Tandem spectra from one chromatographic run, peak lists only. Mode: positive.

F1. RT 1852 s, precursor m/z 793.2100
**DOMINANT [> 20 %]** 247.1918 291.1820 299.2092 309.1973 335.2131 353.1422 485.2088 529.1364 749.3653
**INTERMEDIATE [5–20 %]** 221.1082 235.0506 255.0524 265.1758 289.0810 311.2974 317.1327 367.0314 377.1548 379.0640 397.2787 441.2959 476.5471 513.0808 573.2697 617.4403 661.1890 667.2324 705.4241

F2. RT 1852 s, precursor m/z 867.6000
**DOMINANT [> 20 %]** 848.4380 849.5229
**INTERMEDIATE [5–20 %]** 850.5358

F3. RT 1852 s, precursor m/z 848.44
**DOMINANT [> 20 %]** 275.2661 303.2615 304.3500 520.4603 521.4755 528.3767 529.4497 538.4403 539.3997 546.3505 547.3024 637.3975 804.3418 829.5671
**INTERMEDIATE [5–20 %]** 267.2386 285.3061 301.3211 310.1300 343.2800 352.8943 425.3447 505.4387 523.5222 537.3931 627.4942 628.3207 830.7240 831.9369

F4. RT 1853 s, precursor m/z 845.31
**DOMINANT [> 20 %]** 265.2097 298.9552 309.2488 343.1196 353.0934 355.2595 397.2813 441.1584 485.1058 635.2573 695.4243 757.3275 801.3677
**INTERMEDIATE [5–20 %]** 255.0661 311.1798 430.9399 449.4259 475.0475 519.3740 537.3780 547.2988 573.3252 581.4173 591.2877 669.4605 696.7377 739.5358 782.8491

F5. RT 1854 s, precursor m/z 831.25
**DOMINANT [> 20 %]** 285.2432 309.1856 329.1531 353.1491 397.2023 591.3235 621.5422 622.4645 635.2897 787.3218 794.9791 811.5186 812.5930
**INTERMEDIATE [5–20 %]** 265.1419 441.1368 523.3557 553.2738 567.2546 573.4399 617.3636 647.8577 648.5190 681.1541 699.4028 732.6094 743.4269 794.3305 813.4262

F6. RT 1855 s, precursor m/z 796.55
**DOMINANT [> 20 %]** 303.3192 476.2919 494.3246 520.3069 538.4236
**INTERMEDIATE [5–20 %]** 305.3003 417.2855 477.3105 485.2698 495.4561 536.4535 692.4344 693.5508 778.5039
**MINOR [≤ 5 %]** 291.1511 333.4006 361.3527 373.2772 379.3875 497.5564 509.2730 510.2767 522.4720 539.3967 707.5275 775.1514 777.5123

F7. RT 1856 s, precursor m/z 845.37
**DOMINANT [> 20 %]** 265.1294 299.2005 309.0698 343.1313 353.1849 397.1041 441.0851 485.1406 528.9770 635.2203 757.3525 801.2996
**INTERMEDIATE [5–20 %]** 267.2160 311.2556 355.2303 399.2866 449.3450 475.2387 537.3996 547.2590 573.1706 581.3360 617.2196 651.2372 669.4445 713.3559 738.9520 827.2418

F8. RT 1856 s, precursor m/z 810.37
**DOMINANT [> 20 %]** 793.2283
**INTERMEDIATE [5–20 %]** 291.2495 616.1754 617.1581 749.3633
**MINOR [≤ 5 %]** 335.1537 353.1885 397.1029 705.3324 750.4199 790.5453 791.6094

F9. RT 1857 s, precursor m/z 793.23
**DOMINANT [> 20 %]** 265.0961 291.1860 299.1452 309.1918 317.1947 335.0662 353.1563 397.1169 441.2480 485.2936 494.3281 529.2903 667.2132 705.3516 749.3829
**INTERMEDIATE [5–20 %]** 221.0741 247.2931 261.0521 289.2808 323.1367 343.2937 378.9235 425.2813 469.2678 533.8474 557.3961 688.9579 775.2849

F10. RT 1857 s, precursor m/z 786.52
**DOMINANT [> 20 %]** 768.5356
**INTERMEDIATE [5–20 %]** 767.6333 769.5513
**MINOR [≤ 5 %]** 504.3662

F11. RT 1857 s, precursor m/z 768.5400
**DOMINANT [> 20 %]** 303.1360 448.3362 466.3892 520.3587 538.5119
**INTERMEDIATE [5–20 %]** 233.1100 236.2437 376.3477 476.5092 482.3039 484.3840 485.4379 490.4163 502.5884 510.3865 522.4843 523.5768 534.4953 537.8660 564.9153 621.1182 629.9464 723.3116 749.3143 750.3897 751.6620
**MINOR [≤ 5 %]** 305.2653 565.6324

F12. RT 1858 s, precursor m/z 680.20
**DOMINANT [> 20 %]** 623.4109 642.4694 660.5452 661.3685 662.5189
**INTERMEDIATE [5–20 %]** 428.2936 446.4421 450.3008 468.2882 474.7799 485.1522 528.2505 567.2269 606.2465 619.1743 620.2281 621.1927 622.4127 624.5607 635.2673 639.4008 641.2982 643.4341 644.5244 647.4565 663.5931 670.0223 678.4675

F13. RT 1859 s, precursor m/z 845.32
**DOMINANT [> 20 %]** 265.0164 298.9461 309.2060 343.1313 353.1464 397.0596 441.1153 518.9004 547.2689 581.1017 635.3566 757.5087 795.3458 801.4561
**INTERMEDIATE [5–20 %]** 267.1816 355.0344 371.1153 431.0529 459.4525 469.0485 485.2386 493.4521 529.3069 606.9208 651.1532 739.5403 793.4927 826.7727

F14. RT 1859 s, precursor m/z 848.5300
**DOMINANT [> 20 %]** 830.7715 831.3941
**INTERMEDIATE [5–20 %]** 309.0880 329.0537 353.1392 635.3328 832.3487
**MINOR [≤ 5 %]** 265.1018 285.0962 397.2090 743.3818 787.3360 829.5517

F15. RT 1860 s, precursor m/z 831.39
**DOMINANT [> 20 %]** 265.0908 285.0653 309.0795 329.2289 353.2350 397.1667 441.1702 523.3775 529.3094 536.0461 622.4216 635.3641 655.2354 699.3406 743.4529 787.3288 794.4214 812.4563 813.3499
**INTERMEDIATE [5–20 %]** 417.1686 485.2148 546.6329 548.6976 571.5119 573.1860 610.6994 752.6519 753.5518

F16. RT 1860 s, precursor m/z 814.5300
**DOMINANT [> 20 %]** 795.5486 796.5500
**INTERMEDIATE [5–20 %]** 729.3073 754.5368 755.5031 797.4799

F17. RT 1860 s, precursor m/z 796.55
**DOMINANT [> 20 %]** 303.2563 476.3438 494.4222 520.3894 538.4055
**INTERMEDIATE [5–20 %]** 291.2977 301.2537 302.2142 305.1870 359.2170 361.3083 419.2985 477.3409 484.3207 496.3401 510.2977 518.4901 519.3671 523.5117 529.3496 535.5611 536.4037 537.2577 539.3769 561.4321 693.4815 777.6165 778.6232

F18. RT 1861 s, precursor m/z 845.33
**DOMINANT [> 20 %]** 265.0872 299.1521 309.1079 343.1819 353.0775 397.1172 441.1884 474.9435 635.3391 757.3474 801.2398 826.7142
**INTERMEDIATE [5–20 %]** 311.0728 387.2413 485.2422 493.2902 519.0909 529.1686 537.3181 547.2377 562.7451 563.3488 573.1467 581.1401 591.3773 651.4659 669.3217 713.2939

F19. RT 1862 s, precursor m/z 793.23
**DOMINANT [> 20 %]** 291.2706 335.1013 667.1958 705.1339 749.4041
**INTERMEDIATE [5–20 %]** 219.1610 247.2140 255.0566 261.2087 265.0353 289.3008 309.1197 319.2502 343.0426 353.2588 387.0185 397.3615 424.8889 441.4205 469.4733 529.3894 534.4953 573.3439 617.3311 661.3127 687.0316 705.7449 775.2771

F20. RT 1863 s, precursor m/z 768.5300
**DOMINANT [> 20 %]** 448.2386 466.2828 520.3787 538.4366
**INTERMEDIATE [5–20 %]** 303.2737 345.3998 484.4977 494.5616 502.2658 518.4993 522.4202 665.4355 698.6900 749.5569
**MINOR [≤ 5 %]** 229.1192 247.0821 312.9849 317.2352 427.3903 464.2313 467.3388 476.3528 478.1013 516.1652 672.1932 712.4924 737.3353 750.4246

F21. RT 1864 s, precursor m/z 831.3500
**DOMINANT [> 20 %]** 265.0786 285.1487 309.2120 329.1024 353.1221 397.1909 441.2430 485.0877 505.1726 567.2429 573.4808 635.3112 637.0247 743.4546 787.4876 812.5822
**INTERMEDIATE [5–20 %]** 267.2211 311.2745 336.9590 351.4291 372.9558 529.0564 547.2763 591.2628 593.0327 617.3762 699.2713 795.6988

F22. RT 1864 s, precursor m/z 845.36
**DOMINANT [> 20 %]** 255.2710 265.1104 299.1941 309.1822 311.2762 343.2128 352.8733 355.1691 397.2871 441.1506 485.2686 537.1948 547.3325 625.3304 635.3717 713.1767 757.3683 766.3257 800.8775 801.4894
**INTERMEDIATE [5–20 %]** 249.0632 387.2731 474.9666 529.2742 573.3851 607.3310 669.5019 827.4094

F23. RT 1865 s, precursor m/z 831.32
**DOMINANT [> 20 %]** 265.0519 285.0468 309.0607 329.1185 353.0573 397.1406 567.3911 571.4516 635.2722 743.2552 787.3381
**INTERMEDIATE [5–20 %]** 336.8177 367.9397 373.0363 407.4028 435.5134 441.0876 485.3799 504.9634 529.0731 547.3270 591.5192 611.2125 699.4061 743.9758 794.6673 812.4017 813.2343

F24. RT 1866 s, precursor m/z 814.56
**DOMINANT [> 20 %]** 795.6570 796.5306
**INTERMEDIATE [5–20 %]** 551.3587 729.3990 754.4416 755.4634 797.5504
**MINOR [≤ 5 %]** 689.3510

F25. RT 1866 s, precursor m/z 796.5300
**DOMINANT [> 20 %]** 303.2363 476.3043 494.3989 520.4035 538.2438 777.4160
**INTERMEDIATE [5–20 %]** 236.1849 291.2993 305.2720 477.2728 481.4146 491.2280 510.2773 518.1399 519.2820 522.2926 523.4031 525.1896 529.2272 536.7846 539.3298 634.6015 657.7265 664.2977 692.4647 693.5614 737.0718 752.4775

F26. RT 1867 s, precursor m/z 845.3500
**DOMINANT [> 20 %]** 265.1129 299.1428 309.0434 343.0484 353.1649 397.2102 485.0590 625.3845 635.3130 757.4192 801.4138
**INTERMEDIATE [5–20 %]** 311.0998 441.2861 475.2043 493.3083 529.0919 537.4014 547.3685 562.9958 573.0825 581.3569 591.3902 606.8793 669.0795 713.3057 739.2574 826.9153 827.6179

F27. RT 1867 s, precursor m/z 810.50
**DOMINANT [> 20 %]** 793.3329
**INTERMEDIATE [5–20 %]** 291.1532 335.1086 616.0712 617.2447 749.2419 750.2975 791.3947 792.6133 794.3300
**MINOR [≤ 5 %]** 309.1468 353.1257 397.1438 441.2075 549.4216 705.3350

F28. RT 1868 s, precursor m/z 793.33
**DOMINANT [> 20 %]** 291.2414 335.1259 353.1443 397.2516 485.1986 557.1539 573.2883 705.0749 749.3789
**INTERMEDIATE [5–20 %]** 265.2210 279.1393 289.1201 299.0892 305.1595 309.2064 343.1567 387.2736 441.1409 450.3079 476.4507 502.3886 516.1517 529.2990 561.3197 562.6656 623.3328 667.2202 775.1365

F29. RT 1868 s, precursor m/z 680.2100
**DOMINANT [> 20 %]** 446.3443 618.9241 620.1345 623.3882 642.4333 660.6612 661.3817 662.3417 678.4495
**INTERMEDIATE [5–20 %]** 428.3905 442.8329 450.2757 452.3719 468.4377 485.0943 529.2666 567.3692 604.1498 605.4053 621.4993 624.3364 635.3069 637.5851 641.5128 643.4485 647.5430 649.4860 663.2166

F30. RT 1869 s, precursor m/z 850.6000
**DOMINANT [> 20 %]** 831.3762 832.3834
**INTERMEDIATE [5–20 %]** 285.1444 329.0588 635.2884 830.7677 833.3812
**MINOR [≤ 5 %]** 265.0529 309.1790 353.2137 397.0875 441.1599

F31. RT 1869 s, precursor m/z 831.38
**DOMINANT [> 20 %]** 265.0896 285.0917 309.0980 329.0439 353.2004 397.0842 441.1495 485.0916 529.1323 573.4789 635.3429 743.3926 787.4003
**INTERMEDIATE [5–20 %]** 267.0244 311.1614 355.2208 479.1502 503.2720 522.9910 523.6219 547.2893 549.1873 567.1668 592.6436 617.0632 637.0533 699.2709 812.7109

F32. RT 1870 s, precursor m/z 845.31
**DOMINANT [> 20 %]** 264.9836 299.0481 309.0608 343.0865 353.0187 387.0809 397.3156 441.1193 485.2645 529.3013 547.1896 591.2925 607.5486 625.4619 635.3123 713.4253 757.1726 801.2380
**INTERMEDIATE [5–20 %]** 415.2030 449.2886 475.0377 503.1458 521.4204 537.2307 669.4567 694.7387 738.6076 826.7700

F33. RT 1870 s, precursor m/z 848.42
**DOMINANT [> 20 %]** 831.3550
**INTERMEDIATE [5–20 %]** 285.0782 309.1196 329.1353 571.4039 635.2188 830.7186
**MINOR [≤ 5 %]** 265.1022 353.1364 397.1694 441.0938 743.3830 787.3701

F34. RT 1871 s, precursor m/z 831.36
**DOMINANT [> 20 %]** 265.0106 285.0729 309.2118 329.1885 352.8313 397.2133 485.2502 529.0132 547.1817 571.4191 635.2346 636.9102 725.0993 743.4125 787.1639 794.5020
**INTERMEDIATE [5–20 %]** 266.9651 311.2842 441.3104 461.2213 505.1315 522.7227 591.4836 611.2467 681.1721 699.2685 791.3525 812.6115

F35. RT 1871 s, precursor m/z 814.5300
**DOMINANT [> 20 %]** 729.3176 795.5466 796.5047
**INTERMEDIATE [5–20 %]** 551.3686 754.4431 755.5132 797.5334
**MINOR [≤ 5 %]** 463.3943 619.1436 689.2307 710.6147 753.3220

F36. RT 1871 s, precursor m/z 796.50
**DOMINANT [> 20 %]** 292.1933 303.1936 476.3760 494.3679 505.4678 519.4043 520.5229 538.3395 692.5900 777.4153 778.3893
**INTERMEDIATE [5–20 %]** 338.2304 425.1708 434.4087 453.2659 477.4535 485.3450 495.3434 504.4806 509.4276 522.3643 523.4620 536.5333 539.6096 592.4191 706.0689 707.3770 779.5453

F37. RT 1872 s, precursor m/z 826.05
**DOMINANT [> 20 %]** 547.4500 548.4962 551.4730 792.4587 794.4392 806.4576 807.3677 808.3985
**INTERMEDIATE [5–20 %]** 303.2460 504.3627 505.4564 520.4598 521.6606 522.4810 523.3875 537.5956 538.4548 552.4531 632.1337 686.8890 721.5128 722.4448 723.5396 765.2292 766.5379 788.9100 793.4370 809.2557

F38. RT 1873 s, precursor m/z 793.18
**DOMINANT [> 20 %]** 291.2643 335.1344 749.3943
**INTERMEDIATE [5–20 %]** 221.0591 234.9016 247.1112 265.1500 279.2444 299.2007 309.0796 317.2591 387.2695 397.1649 431.2391 441.1607 449.3585 485.1818 494.3614 516.4909 529.4354 534.0843 560.3641 661.4365 667.1960 687.0040 705.4858 773.6848 774.6525

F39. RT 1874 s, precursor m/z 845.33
**DOMINANT [> 20 %]** 265.1895 299.0209 309.0594 342.9733 353.1970 397.2938 441.0115 581.2880 635.2492 757.2851 801.4661 827.2350
**INTERMEDIATE [5–20 %]** 255.2135 311.1734 485.1033 503.2343 529.1268 537.4750 547.2126 560.1728 572.9202 591.1451 607.0558 625.4468 650.8364 669.2232 695.4144 713.5027

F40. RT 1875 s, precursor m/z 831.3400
**DOMINANT [> 20 %]** 265.1439 285.1548 309.1128 329.1458 353.0164 397.1553 441.0900 635.3183 743.5560 787.2950 813.2838
**INTERMEDIATE [5–20 %]** 267.1202 414.8839 485.1846 523.3438 547.3646 549.1118 567.2833 573.0378 591.3020 611.3912 617.2780 637.2629 655.3138 699.4060 725.1778 742.9551 812.6016

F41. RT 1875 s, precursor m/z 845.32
**DOMINANT [> 20 %]** 264.9615 342.9525 353.2190 397.3212 485.2524 573.2200 625.4621 635.2546 757.3278 801.3145
**INTERMEDIATE [5–20 %]** 255.2073 299.0978 309.1343 311.3044 327.3871 355.3561 395.0771 475.0243 493.2188 529.0869 537.4071 547.2665 581.2845 617.3008 688.7856 713.1158 766.4428 826.7864

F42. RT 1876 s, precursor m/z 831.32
**DOMINANT [> 20 %]** 265.0557 285.0595 309.1260 329.0026 353.1609 397.2133 441.1423 484.9881 523.1904 529.0924 567.2798 571.4497 635.3455 743.3401 787.1882
**INTERMEDIATE [5–20 %]** 315.3570 504.5041 505.1633 547.3776 548.5992 573.3321 591.3398 611.3427 637.2164 655.4312 681.0806 699.4878 769.4972

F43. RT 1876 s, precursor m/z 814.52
**DOMINANT [> 20 %]** 795.5527 796.5502
**INTERMEDIATE [5–20 %]** 729.3786 754.5171 755.5617 797.5494
**MINOR [≤ 5 %]** 504.2930 551.2523 618.8913 710.4532

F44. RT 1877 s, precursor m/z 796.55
**DOMINANT [> 20 %]** 476.3750 494.4913 504.3647 520.3774 522.4898 537.4937 538.4445 692.5145 777.4231
**INTERMEDIATE [5–20 %]** 236.2265 261.1583 275.3180 301.3522 303.2676 416.9894 477.3903 493.5112 495.3551 505.2039 516.4156 518.3878 535.4171 539.3976 602.3337 700.5189 707.0230 736.0761 778.3835

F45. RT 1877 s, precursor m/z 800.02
**DOMINANT [> 20 %]** 782.6064
**INTERMEDIATE [5–20 %]** 303.2363 478.2791 496.4653 520.3535 521.3763 538.2831 539.3514 540.4543 762.8279 763.9792 768.4790 780.5266 781.6284
**MINOR [≤ 5 %]** 304.3273 477.3317 522.4614 695.3116 739.3846 760.7505 762.1486 766.5266 767.4595

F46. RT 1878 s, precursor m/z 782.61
**DOMINANT [> 20 %]** 476.2983 494.4816 506.3550 524.4529
**INTERMEDIATE [5–20 %]** 345.3640 373.1862 504.5430 522.3793 523.6041 525.4479 573.5088 599.5875 675.3480 722.4385 736.2426 763.1668 763.9191 764.5275
**MINOR [≤ 5 %]** 236.2296 260.7197 273.9786 337.3978 531.4409 592.3928 606.9029 627.3513 634.3802 644.2192

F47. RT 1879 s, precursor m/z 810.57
**DOMINANT [> 20 %]** 616.1149 792.6965 793.3425
**INTERMEDIATE [5–20 %]** 291.1525 617.2960 750.3806 791.6171 794.3563
**MINOR [≤ 5 %]** 309.1276 335.1774 353.1858 397.1555 441.2103 529.2085 537.4154 549.4573 705.3560 749.2891 777.5764

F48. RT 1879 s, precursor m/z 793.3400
**DOMINANT [> 20 %]** 235.1141 247.2382 291.2443 317.3524 335.2171 397.2314 441.1326 485.1390 534.4346 661.2140 705.4481 749.2459 774.6156
**INTERMEDIATE [5–20 %]** 221.0821 279.1267 309.1442 343.1918 353.2184 469.3289 476.3958 494.4442 502.4471 513.3782 516.4869 557.4045 617.5727 667.1221 775.4199

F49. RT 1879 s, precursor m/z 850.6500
**DOMINANT [> 20 %]** 831.3773 832.3283 833.3377
**INTERMEDIATE [5–20 %]** 285.1908 309.1443 329.0834 353.1041 397.1118 635.2857
**MINOR [≤ 5 %]** 265.1626 330.1137 441.2473 485.1585 636.3231 787.4473 788.4094

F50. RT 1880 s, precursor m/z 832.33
**DOMINANT [> 20 %]** 265.1718 285.0960 309.1180 329.0524 353.1278 397.1617 441.1602 485.0012 635.3045 636.2509 743.2342 744.3282 787.3217 788.3864
**INTERMEDIATE [5–20 %]** 267.0621 286.2986 311.1811 330.1615 373.1818 417.1440 486.2370 504.4938 505.1954 530.2560 547.2272 591.4077 700.2913 725.2007

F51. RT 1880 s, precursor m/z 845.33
**DOMINANT [> 20 %]** 265.0347 299.0211 309.2280 343.1328 353.0983 397.2694 441.2191 485.1435 519.2290 529.3963 546.3459 581.4066 591.0292 616.9423 625.3884 635.2461 694.9429 739.0952 757.2990 801.4911 826.3408 827.4271
**INTERMEDIATE [5–20 %]** 563.2504 651.0434 669.3445 695.8644 712.9199 736.0699

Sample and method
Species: Ostreococcus marinus
Instrument: LTQ XL
Preparation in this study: Total lipid extracts of phytoplankton cultures analysed by LC-MS on an LTQ XL in positive ion mode.
Method: LTQ XL, positive mode
Extract: total lipid extract
Data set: Eukaryotic marine phytoplankton cultures total lipid extracts positive mode
Keywords: intact polar lipids, eukaryotic marine phytoplankton, phytoplankton cultures, lipids
